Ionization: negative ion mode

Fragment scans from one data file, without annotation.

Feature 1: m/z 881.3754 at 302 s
397.2021 ... 100.0, 441.1919 ... 26.4, 355.1917 ... 10.5

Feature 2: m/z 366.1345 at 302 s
366.1345 ... 100.0

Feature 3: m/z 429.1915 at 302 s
357.2078 ... 100.0, 429.1889 ... 56.3, 82.9609 ... 38.8, 325.1809 ... 38.1, 81.9531 ... 29.4

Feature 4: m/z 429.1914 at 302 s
357.2083 ... 100.0, 429.1875 ... 59.9, 325.1811 ... 27.1, 367.1912 ... 11.8, 281.1910 ... 9.2

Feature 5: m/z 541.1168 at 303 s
541.1165 ... 100.0

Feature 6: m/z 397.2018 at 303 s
397.2018 ... 100.0, 313.1808 ... 2.5

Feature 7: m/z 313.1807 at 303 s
313.1808 ... 100.0

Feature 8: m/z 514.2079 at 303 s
514.2133 ... 100.0, 397.2020 ... 91.9, 446.2274 ... 43.8

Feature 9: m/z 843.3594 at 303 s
397.2018 ... 100.0, 441.1916 ... 32.1, 398.2050 ... 26.2, 442.1947 ... 9.0, 399.2077 ... 4.1,
401.1601 ... 2.7, 313.1808 ... 2.5, 443.1976 ... 1.2, 843.3594 ... 1.1

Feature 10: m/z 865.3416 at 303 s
397.2019 ... 100.0, 441.1918 ... 32.3, 398.2051 ... 27.0, 442.1951 ... 9.3, 399.2079 ... 4.4,
313.1808 ... 2.8, 443.1980 ... 1.3, 865.3416 ... 1.1, 843.3596 ... 1.1

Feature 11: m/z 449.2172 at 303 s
449.2180 ... 100.0, 152.9958 ... 19.1, 78.9590 ... 17.1, 431.2066 ... 8.6

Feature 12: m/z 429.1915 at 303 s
429.1912 ... 100.0

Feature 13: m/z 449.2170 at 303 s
449.2192 ... 100.0, 152.9958 ... 15.3, 431.2062 ... 6.0, 78.9588 ... 4.6, 373.2021 ... 3.8

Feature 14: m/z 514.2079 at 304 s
514.2138 ... 100.0, 397.2021 ... 89.2

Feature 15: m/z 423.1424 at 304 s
423.1422 ... 100.0

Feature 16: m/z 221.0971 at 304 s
221.0971 ... 100.0

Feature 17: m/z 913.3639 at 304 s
509.1789 ... 100.0, 221.0971 ... 61.8, 510.1822 ... 27.0, 913.3641 ... 15.7, 222.1004 ... 11.1,
511.1854 ... 4.9

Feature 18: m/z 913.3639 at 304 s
397.2022 ... 100.0, 441.1920 ... 28.8, 423.1426 ... 26.6, 467.2046 ... 19.9

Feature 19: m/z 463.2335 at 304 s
445.2235 ... 100.0, 463.2403 ... 64.2, 431.2048 ... 31.2, 387.2173 ... 26.1, 413.1946 ... 15.9,
351.1968 ... 15.3, 307.2063 ... 13.7, 325.2180 ... 11.8, 295.2289 ... 11.0

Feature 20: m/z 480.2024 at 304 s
480.2025 ... 100.0

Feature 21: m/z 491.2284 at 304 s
491.2285 ... 100.0

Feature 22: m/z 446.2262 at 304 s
445.2226 ... 100.0, 446.2260 ... 28.3

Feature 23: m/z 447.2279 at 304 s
447.2301 ... 100.0, 415.2036 ... 11.9, 353.2030 ... 9.9, 311.1926 ... 2.4, 351.1969 ... 2.2,
327.2245 ... 2.1, 309.2160 ... 1.9, 371.2163 ... 1.8, 352.2000 ... 1.6

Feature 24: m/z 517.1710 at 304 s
471.1651 ... 100.0

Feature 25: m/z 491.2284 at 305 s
491.2285 ... 100.0, 445.2262 ... 4.9

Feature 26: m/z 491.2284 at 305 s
491.2279 ... 100.0, 491.1515 ... 5.1

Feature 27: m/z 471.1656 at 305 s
471.1658 ... 100.0

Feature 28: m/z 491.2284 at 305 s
491.2267 ... 100.0

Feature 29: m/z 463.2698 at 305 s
463.2697 ... 100.0

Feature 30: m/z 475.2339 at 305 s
475.2336 ... 100.0

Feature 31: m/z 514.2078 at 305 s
397.2019 ... 100.0, 441.1918 ... 32.3, 398.2051 ... 27.0, 442.1951 ... 9.3, 399.2079 ... 4.4,
509.1789 ... 3.8, 401.1602 ... 3.2, 313.1808 ... 2.8, 443.1980 ... 1.3, 510.1822 ... 1.0

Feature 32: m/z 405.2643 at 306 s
405.2643 ... 100.0

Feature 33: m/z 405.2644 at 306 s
405.2674 ... 100.0, 363.2544 ... 90.9, 59.0135 ... 47.3, 166.0637 ... 30.2, 87.0451 ... 23.0,
123.0453 ... 18.5, 125.0610 ... 12.5, 361.2766 ... 11.3, 343.2658 ... 10.8

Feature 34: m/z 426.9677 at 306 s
426.9678 ... 100.0

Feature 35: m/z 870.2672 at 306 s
870.2675 ... 100.0

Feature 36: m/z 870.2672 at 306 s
426.9679 ... 100.0, 80.9650 ... 12.5, 406.9620 ... 11.4, 79.9572 ... 3.7, 870.2651 ... 2.6

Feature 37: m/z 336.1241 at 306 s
336.1242 ... 100.0

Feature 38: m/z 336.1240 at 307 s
336.1245 ... 100.0, 267.0539 ... 9.5

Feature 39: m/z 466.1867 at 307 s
466.1868 ... 100.0, 237.0767 ... 4.8

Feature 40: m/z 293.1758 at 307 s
221.1549 ... 100.0, 236.1056 ... 62.2, 220.1471 ... 60.9, 293.1759 ... 16.1, 192.1158 ... 13.3,
205.1234 ... 9.4, 71.0136 ... 7.4, 177.0922 ... 6.8, 193.1600 ... 5.7, 136.0895 ... 4.8,
207.1393 ... 3.5, 235.1344 ... 3.2, 218.0950 ... 2.9, 127.0762 ... 2.4

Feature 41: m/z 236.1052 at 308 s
236.1052 ... 100.0

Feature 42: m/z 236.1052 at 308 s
236.1056 ... 100.0, 192.1157 ... 13.2, 218.0948 ... 4.3, 177.0921 ... 4.2

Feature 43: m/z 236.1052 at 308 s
236.1052 ... 100.0, 192.1154 ... 12.8, 218.0946 ... 4.1, 177.0919 ... 3.7

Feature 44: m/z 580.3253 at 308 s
580.3251 ... 100.0

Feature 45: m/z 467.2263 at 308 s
466.2228 ... 100.0, 467.2262 ... 28.7

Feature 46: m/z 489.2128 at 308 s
489.2143 ... 100.0, 445.2240 ... 12.0, 413.1972 ... 10.2

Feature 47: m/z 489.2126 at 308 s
489.2143 ... 100.0

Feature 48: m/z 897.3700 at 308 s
397.2020 ... 100.0, 441.1920 ... 31.1

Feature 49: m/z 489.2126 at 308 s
489.2126 ... 100.0

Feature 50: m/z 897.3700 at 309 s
397.2022 ... 100.0

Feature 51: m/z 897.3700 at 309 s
455.1709 ... 100.0, 456.1738 ... 26.8, 457.1770 ... 4.0, 897.3700 ... 1.9

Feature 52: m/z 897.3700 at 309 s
441.1915 ... 100.0, 397.2018 ... 91.0

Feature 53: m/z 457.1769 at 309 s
455.1708 ... 100.0, 457.1771 ... 4.4

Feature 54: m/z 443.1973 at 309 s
443.1994 ... 100.0, 415.2126 ... 63.4, 343.1837 ... 13.3, 355.2211 ... 11.4, 139.0402 ... 10.0

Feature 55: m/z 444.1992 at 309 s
444.2008 ... 100.0, 356.2222 ... 5.2, 344.1848 ... 4.6

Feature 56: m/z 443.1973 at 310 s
441.1919 ... 100.0, 443.1974 ... 4.8, 411.1812 ... 1.6, 415.1398 ... 1.5

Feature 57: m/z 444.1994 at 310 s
441.1918 ... 100.0, 442.1950 ... 28.2, 415.1397 ... 1.6, 411.1812 ... 1.5

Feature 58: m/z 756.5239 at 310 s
756.5238 ... 100.0

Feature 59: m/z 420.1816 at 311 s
420.1817 ... 100.0

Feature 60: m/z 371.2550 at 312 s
371.2550 ... 100.0
